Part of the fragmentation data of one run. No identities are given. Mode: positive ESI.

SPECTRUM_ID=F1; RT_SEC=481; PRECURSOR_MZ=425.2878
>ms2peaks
  95.088 | 16
  123.047 | 12
  157.100 | 10
  264.948 | 9
  269.225 | 11
  301.141 | 15
  307.194 | 12
  320.887 | 9
  393.219 | 9
  425.288 | 100
$$$$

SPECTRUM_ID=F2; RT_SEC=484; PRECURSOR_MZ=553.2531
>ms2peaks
  104.108 | 17
  172.975 | 15
  174.951 | 14
  217.086 | 13
  255.987 | 13
  347.187 | 16
  350.886 | 15
  400.887 | 18
  485.382 | 16
  553.258 | 100
$$$$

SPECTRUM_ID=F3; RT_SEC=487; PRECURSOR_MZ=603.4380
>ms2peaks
  95.086 | 8
  147.080 | 13
  157.103 | 8
  184.075 | 14
  212.128 | 10
  262.925 | 11
  313.211 | 100
  313.314 | 10
  314.217 | 22
  603.443 | 13
$$$$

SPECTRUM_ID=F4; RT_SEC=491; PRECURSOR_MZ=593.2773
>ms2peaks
  140.959 | 9
  197.124 | 9
  211.097 | 10
  226.955 | 10
  262.924 | 9
  320.181 | 10
  375.232 | 9
  533.251 | 9
  591.385 | 10
  593.275 | 100
$$$$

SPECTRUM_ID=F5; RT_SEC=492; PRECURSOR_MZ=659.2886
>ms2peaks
  121.097 | 11
  184.064 | 12
  243.937 | 12
  249.052 | 14
  288.920 | 14
  349.211 | 12
  351.229 | 13
  356.910 | 12
  589.373 | 15
  659.286 | 100
$$$$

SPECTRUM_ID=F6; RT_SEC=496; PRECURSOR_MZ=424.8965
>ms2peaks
  197.113 | 64
  220.150 | 50
  220.935 | 100
  237.113 | 71
  239.226 | 56
  288.919 | 87
  357.150 | 60
  377.081 | 47
  385.173 | 49
  423.309 | 51
$$$$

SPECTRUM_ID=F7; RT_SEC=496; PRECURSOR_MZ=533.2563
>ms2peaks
  129.995 | 8
  239.149 | 7
  251.147 | 7
  476.228 | 7
  512.525 | 8
  514.420 | 10
  515.243 | 69
  516.249 | 34
  530.284 | 7
  533.250 | 100
$$$$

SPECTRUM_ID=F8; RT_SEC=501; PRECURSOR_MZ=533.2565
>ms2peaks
  104.102 | 39
  158.966 | 40
  226.953 | 55
  262.919 | 100
  431.400 | 40
  443.387 | 40
  488.264 | 39
  514.404 | 60
  515.242 | 94
  533.255 | 80
$$$$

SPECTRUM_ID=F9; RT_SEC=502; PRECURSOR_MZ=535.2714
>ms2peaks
  146.988 | 13
  177.997 | 12
  223.068 | 12
  243.946 | 13
  262.928 | 13
  419.198 | 12
  497.281 | 13
  516.255 | 21
  533.277 | 24
  535.272 | 100
$$$$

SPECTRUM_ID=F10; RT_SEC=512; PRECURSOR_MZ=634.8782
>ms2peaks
  135.007 | 9
  158.962 | 12
  226.953 | 100
  227.966 | 10
  242.919 | 9
  301.220 | 9
  307.225 | 10
  371.157 | 9
  570.287 | 10
  633.335 | 10
$$$$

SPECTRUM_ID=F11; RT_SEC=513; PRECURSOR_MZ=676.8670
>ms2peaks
  200.955 | 100
  226.950 | 41
  248.939 | 21
  268.938 | 20
  270.039 | 23
  336.926 | 66
  337.934 | 25
  362.936 | 21
  399.172 | 21
  540.905 | 20
$$$$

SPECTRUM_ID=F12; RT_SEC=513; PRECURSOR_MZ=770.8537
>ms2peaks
  184.077 | 21
  226.955 | 100
  362.933 | 35
  385.240 | 18
  395.170 | 19
  412.134 | 19
  429.208 | 20
  430.913 | 36
  431.206 | 17
  462.873 | 17
$$$$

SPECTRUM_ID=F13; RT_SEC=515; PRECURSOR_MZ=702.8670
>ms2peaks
  135.005 | 17
  158.966 | 17
  226.951 | 100
  294.938 | 31
  354.245 | 18
  362.925 | 35
  424.898 | 16
  432.182 | 16
  437.860 | 17
  489.255 | 17
$$$$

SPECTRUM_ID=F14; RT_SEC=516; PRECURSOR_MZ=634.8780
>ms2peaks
  158.962 | 17
  184.075 | 14
  185.076 | 17
  200.956 | 19
  216.923 | 17
  226.952 | 100
  243.941 | 29
  378.916 | 16
  430.914 | 21
  531.345 | 24
$$$$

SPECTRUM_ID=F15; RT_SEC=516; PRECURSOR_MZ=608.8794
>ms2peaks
  104.107 | 15
  174.134 | 18
  200.954 | 100
  226.951 | 43
  249.162 | 17
  288.928 | 15
  311.166 | 14
  317.191 | 14
  325.134 | 17
  377.178 | 15
$$$$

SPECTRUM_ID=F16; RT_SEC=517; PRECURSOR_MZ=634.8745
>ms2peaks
  155.011 | 15
  158.961 | 28
  226.951 | 100
  242.101 | 17
  280.159 | 20
  312.177 | 20
  347.061 | 15
  381.204 | 19
  543.268 | 17
  557.283 | 15
$$$$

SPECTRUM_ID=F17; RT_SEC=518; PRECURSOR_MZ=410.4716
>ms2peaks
  173.129 | 15
  186.230 | 19
  205.080 | 13
  242.283 | 16
  261.149 | 15
  265.113 | 20
  266.210 | 20
  354.115 | 16
  391.205 | 18
  410.469 | 100
$$$$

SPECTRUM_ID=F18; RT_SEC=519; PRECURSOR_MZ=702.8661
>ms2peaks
  158.965 | 18
  191.140 | 25
  226.952 | 100
  227.958 | 22
  294.937 | 12
  330.899 | 12
  362.928 | 26
  421.323 | 13
  498.890 | 14
  700.420 | 12
$$$$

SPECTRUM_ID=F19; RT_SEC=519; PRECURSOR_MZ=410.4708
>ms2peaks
  186.217 | 7
  214.254 | 6
  251.113 | 6
  270.319 | 7
  297.178 | 9
  299.756 | 6
  317.104 | 8
  347.836 | 6
  365.195 | 9
  410.471 | 100
$$$$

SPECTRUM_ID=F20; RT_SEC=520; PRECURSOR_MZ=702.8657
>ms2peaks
  158.965 | 16
  200.959 | 20
  226.950 | 100
  294.863 | 14
  294.936 | 19
  295.947 | 14
  362.921 | 24
  369.880 | 18
  386.224 | 15
  635.342 | 26
$$$$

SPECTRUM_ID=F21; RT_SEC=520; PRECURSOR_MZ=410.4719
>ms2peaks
  148.085 | 11
  155.009 | 11
  162.932 | 11
  186.222 | 12
  189.161 | 15
  230.159 | 12
  231.129 | 13
  263.114 | 16
  353.231 | 10
  410.472 | 100
$$$$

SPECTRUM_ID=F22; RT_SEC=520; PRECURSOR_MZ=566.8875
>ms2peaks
  90.976 | 9
  101.969 | 12
  127.050 | 9
  158.964 | 20
  207.102 | 9
  226.952 | 100
  251.094 | 9
  435.900 | 9
  565.278 | 10
  565.311 | 10
$$$$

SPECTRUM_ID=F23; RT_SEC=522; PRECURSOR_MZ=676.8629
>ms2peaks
  104.106 | 20
  158.979 | 24
  200.952 | 100
  201.955 | 32
  270.976 | 22
  336.932 | 70
  404.318 | 21
  408.925 | 20
  573.311 | 18
  643.425 | 29
$$$$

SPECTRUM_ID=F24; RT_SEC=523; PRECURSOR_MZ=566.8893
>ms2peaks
  124.012 | 14
  129.991 | 18
  158.966 | 31
  158.989 | 16
  207.108 | 17
  224.936 | 15
  226.951 | 100
  227.958 | 14
  244.976 | 16
  507.326 | 16
$$$$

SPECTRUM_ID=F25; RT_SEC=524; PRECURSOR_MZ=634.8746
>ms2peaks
  104.107 | 30
  105.110 | 16
  184.076 | 44
  185.075 | 14
  200.951 | 15
  226.952 | 100
  362.924 | 21
  367.172 | 14
  614.448 | 15
  632.468 | 23
$$$$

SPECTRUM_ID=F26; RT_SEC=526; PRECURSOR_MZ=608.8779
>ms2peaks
  135.000 | 17
  158.966 | 16
  163.156 | 18
  200.952 | 100
  201.962 | 21
  243.949 | 13
  262.910 | 15
  270.985 | 15
  336.926 | 18
  443.918 | 17
$$$$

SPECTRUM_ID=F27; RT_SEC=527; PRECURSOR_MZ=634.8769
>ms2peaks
  158.966 | 25
  184.074 | 16
  215.103 | 11
  226.952 | 100
  302.211 | 13
  384.876 | 10
  463.896 | 11
  519.223 | 12
  569.331 | 12
  599.435 | 12
$$$$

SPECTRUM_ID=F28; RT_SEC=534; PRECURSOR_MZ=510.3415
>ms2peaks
  104.104 | 17
  158.961 | 14
  226.953 | 39
  243.943 | 15
  320.160 | 15
  349.196 | 18
  442.984 | 18
  452.319 | 15
  476.806 | 20
  510.340 | 100
$$$$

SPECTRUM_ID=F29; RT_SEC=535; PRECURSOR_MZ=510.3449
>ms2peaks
  140.982 | 11
  221.158 | 13
  226.955 | 14
  297.858 | 14
  306.879 | 14
  306.928 | 14
  440.157 | 14
  471.770 | 14
  508.541 | 14
  510.345 | 100
$$$$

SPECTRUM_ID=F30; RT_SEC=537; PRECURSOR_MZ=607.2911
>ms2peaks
  90.974 | 11
  158.965 | 15
  200.951 | 68
  227.946 | 11
  268.944 | 11
  378.927 | 11
  458.755 | 11
  547.282 | 28
  548.273 | 18
  607.289 | 100
$$$$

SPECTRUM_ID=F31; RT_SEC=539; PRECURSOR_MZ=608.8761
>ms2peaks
  158.961 | 12
  195.007 | 13
  200.953 | 100
  226.950 | 41
  265.978 | 16
  268.945 | 19
  278.138 | 13
  329.237 | 17
  336.937 | 22
  549.283 | 13
$$$$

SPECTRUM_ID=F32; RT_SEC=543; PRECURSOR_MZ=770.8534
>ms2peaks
  184.072 | 50
  226.954 | 100
  294.943 | 30
  353.057 | 20
  362.928 | 48
  363.931 | 20
  364.847 | 18
  364.930 | 30
  377.202 | 17
  430.920 | 63
$$$$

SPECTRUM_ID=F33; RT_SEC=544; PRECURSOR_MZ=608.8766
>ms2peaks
  200.953 | 100
  201.948 | 12
  226.950 | 23
  270.971 | 25
  336.929 | 15
  340.890 | 13
  547.287 | 21
  548.429 | 13
  605.459 | 16
  607.296 | 40
$$$$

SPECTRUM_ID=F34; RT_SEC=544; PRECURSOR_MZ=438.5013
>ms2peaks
  174.957 | 8
  215.255 | 11
  249.143 | 17
  263.198 | 9
  301.216 | 10
  352.241 | 10
  371.163 | 19
  381.989 | 9
  422.232 | 10
  438.504 | 100
$$$$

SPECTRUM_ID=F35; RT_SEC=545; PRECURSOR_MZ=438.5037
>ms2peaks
  113.000 | 4
  226.948 | 3
  230.932 | 3
  242.286 | 7
  261.119 | 3
  264.938 | 3
  289.140 | 3
  371.168 | 4
  391.200 | 3
  438.501 | 100
$$$$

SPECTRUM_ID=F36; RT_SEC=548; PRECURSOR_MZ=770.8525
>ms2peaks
  158.964 | 12
  184.075 | 14
  226.951 | 100
  226.988 | 12
  360.324 | 12
  362.924 | 71
  363.921 | 13
  366.943 | 14
  430.916 | 32
  700.365 | 13
$$$$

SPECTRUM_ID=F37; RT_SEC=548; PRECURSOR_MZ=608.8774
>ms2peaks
  125.095 | 10
  129.981 | 11
  200.952 | 100
  201.957 | 18
  226.960 | 17
  244.986 | 11
  272.136 | 10
  336.991 | 12
  471.952 | 10
  576.381 | 10
$$$$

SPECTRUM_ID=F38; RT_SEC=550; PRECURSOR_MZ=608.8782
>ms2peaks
  172.114 | 10
  200.952 | 100
  252.968 | 11
  265.966 | 15
  267.132 | 14
  280.198 | 11
  336.931 | 31
  381.903 | 12
  591.244 | 9
  605.488 | 10
$$$$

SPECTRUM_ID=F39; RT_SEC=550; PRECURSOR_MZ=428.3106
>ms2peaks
  90.976 | 15
  109.101 | 14
  158.965 | 100
  226.950 | 20
  244.908 | 7
  309.279 | 13
  312.036 | 8
  319.085 | 10
  355.097 | 14
  362.315 | 15
$$$$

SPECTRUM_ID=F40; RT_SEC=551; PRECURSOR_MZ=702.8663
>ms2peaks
  158.968 | 21
  226.955 | 100
  227.961 | 14
  294.942 | 15
  360.326 | 15
  361.328 | 39
  362.928 | 14
  365.148 | 12
  393.297 | 24
  430.914 | 22
$$$$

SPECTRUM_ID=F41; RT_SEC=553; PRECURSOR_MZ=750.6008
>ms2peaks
  132.985 | 9
  173.077 | 10
  393.298 | 27
  413.262 | 100
  414.262 | 27
  417.310 | 11
  446.969 | 9
  502.884 | 10
  530.839 | 10
  683.398 | 9
$$$$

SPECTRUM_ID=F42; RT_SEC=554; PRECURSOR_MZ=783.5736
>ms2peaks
  184.074 | 8
  226.951 | 6
  265.963 | 8
  393.297 | 100
  394.301 | 16
  395.300 | 8
  413.268 | 53
  414.269 | 18
  431.288 | 5
  442.887 | 6
$$$$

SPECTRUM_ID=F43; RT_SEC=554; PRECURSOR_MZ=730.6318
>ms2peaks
  158.958 | 11
  189.088 | 12
  200.948 | 14
  226.952 | 12
  262.937 | 13
  393.299 | 100
  394.300 | 40
  395.302 | 20
  692.831 | 18
  720.296 | 13
$$$$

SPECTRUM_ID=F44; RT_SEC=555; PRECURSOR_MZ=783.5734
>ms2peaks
  184.074 | 22
  226.951 | 42
  336.918 | 35
  362.921 | 29
  375.948 | 23
  393.295 | 65
  394.294 | 51
  413.264 | 100
  446.888 | 26
  514.881 | 22
$$$$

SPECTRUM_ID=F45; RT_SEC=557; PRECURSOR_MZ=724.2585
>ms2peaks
  158.967 | 14
  201.959 | 10
  226.952 | 17
  472.895 | 11
  472.922 | 11
  478.846 | 10
  683.234 | 100
  684.234 | 40
  685.229 | 58
  686.224 | 18
$$$$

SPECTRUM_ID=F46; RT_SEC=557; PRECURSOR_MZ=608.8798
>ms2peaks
  200.953 | 100
  226.953 | 29
  246.130 | 13
  265.959 | 19
  309.881 | 12
  336.918 | 26
  352.887 | 11
  363.186 | 11
  404.910 | 12
  502.928 | 12
$$$$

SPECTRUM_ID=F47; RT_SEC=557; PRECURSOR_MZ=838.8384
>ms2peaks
  107.969 | 19
  226.951 | 93
  294.934 | 48
  362.931 | 47
  363.922 | 37
  414.866 | 23
  430.911 | 100
  431.920 | 31
  498.902 | 74
  566.891 | 25
$$$$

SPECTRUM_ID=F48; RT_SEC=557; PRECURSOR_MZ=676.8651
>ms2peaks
  158.965 | 22
  200.952 | 100
  221.081 | 12
  226.954 | 37
  336.928 | 53
  350.197 | 15
  378.914 | 23
  394.304 | 12
  416.367 | 13
  641.966 | 12
$$$$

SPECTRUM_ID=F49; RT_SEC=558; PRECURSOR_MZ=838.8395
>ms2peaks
  158.962 | 27
  226.952 | 63
  294.942 | 17
  362.928 | 79
  362.969 | 17
  363.932 | 29
  430.911 | 100
  498.900 | 28
  566.891 | 24
  634.873 | 22
$$$$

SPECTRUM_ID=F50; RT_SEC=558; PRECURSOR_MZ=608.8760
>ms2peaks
  135.000 | 11
  158.963 | 14
  200.952 | 100
  226.949 | 20
  263.275 | 12
  270.975 | 16
  336.927 | 28
  404.909 | 12
  446.906 | 11
  571.403 | 11
$$$$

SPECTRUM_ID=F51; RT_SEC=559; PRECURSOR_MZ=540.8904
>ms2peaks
  107.967 | 13
  109.097 | 13
  173.078 | 13
  200.954 | 100
  201.956 | 26
  226.946 | 14
  232.933 | 13
  237.913 | 13
  312.303 | 14
  447.511 | 16
$$$$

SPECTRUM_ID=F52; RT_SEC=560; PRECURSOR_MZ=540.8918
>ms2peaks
  158.961 | 9
  200.951 | 100
  226.951 | 37
  243.940 | 8
  245.113 | 10
  310.926 | 11
  325.132 | 9
  336.927 | 7
  490.280 | 13
  538.329 | 16
$$$$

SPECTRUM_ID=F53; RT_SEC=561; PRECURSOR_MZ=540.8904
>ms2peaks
  104.104 | 14
  107.969 | 13
  129.986 | 13
  200.955 | 100
  201.953 | 15
  207.065 | 13
  226.960 | 34
  270.993 | 14
  327.181 | 14
  510.329 | 17
$$$$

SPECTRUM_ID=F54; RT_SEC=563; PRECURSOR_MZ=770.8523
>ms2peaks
  158.963 | 27
  184.070 | 29
  226.953 | 92
  294.934 | 24
  295.927 | 19
  362.930 | 100
  363.928 | 21
  364.918 | 18
  430.913 | 36
  431.913 | 28
$$$$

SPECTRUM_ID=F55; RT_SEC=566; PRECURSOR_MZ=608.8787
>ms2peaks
  158.961 | 32
  160.972 | 13
  200.952 | 100
  201.956 | 37
  202.962 | 14
  226.948 | 40
  268.946 | 17
  324.240 | 13
  336.921 | 18
  361.951 | 13
$$$$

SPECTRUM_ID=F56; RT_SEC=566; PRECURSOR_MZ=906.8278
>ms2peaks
  226.954 | 26
  362.922 | 39
  430.913 | 100
  446.893 | 21
  498.897 | 48
  499.895 | 19
  566.883 | 35
  634.879 | 38
  636.326 | 19
  798.413 | 20
$$$$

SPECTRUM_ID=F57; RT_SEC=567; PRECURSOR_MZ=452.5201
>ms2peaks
  91.979 | 13
  107.973 | 21
  158.966 | 13
  170.996 | 12
  200.968 | 14
  226.943 | 13
  255.150 | 12
  393.293 | 12
  450.311 | 13
  452.516 | 100
$$$$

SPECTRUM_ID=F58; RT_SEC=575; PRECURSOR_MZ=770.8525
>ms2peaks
  158.969 | 10
  166.116 | 7
  184.071 | 6
  226.954 | 100
  243.105 | 7
  362.930 | 41
  430.913 | 35
  498.906 | 12
  499.908 | 7
  711.181 | 7
$$$$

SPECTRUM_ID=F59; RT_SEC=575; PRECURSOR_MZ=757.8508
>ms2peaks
  226.954 | 100
  336.928 | 28
  337.130 | 26
  362.936 | 26
  403.346 | 31
  417.859 | 23
  421.913 | 36
  486.938 | 23
  498.916 | 32
  598.838 | 25
$$$$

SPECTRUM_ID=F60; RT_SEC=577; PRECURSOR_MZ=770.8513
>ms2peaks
  129.986 | 10
  158.968 | 16
  226.951 | 100
  227.960 | 11
  228.953 | 10
  294.936 | 13
  305.173 | 9
  336.933 | 12
  362.926 | 72
  430.918 | 51
$$$$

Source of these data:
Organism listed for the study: Scleractinia
MS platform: maXis
Preparation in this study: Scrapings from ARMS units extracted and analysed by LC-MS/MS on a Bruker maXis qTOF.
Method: maXis qTOF LC-MS
Material: ARMS unit scrapings
Setting: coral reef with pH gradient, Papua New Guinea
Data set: Papua New Guinea pH gradient ARMS
Accession: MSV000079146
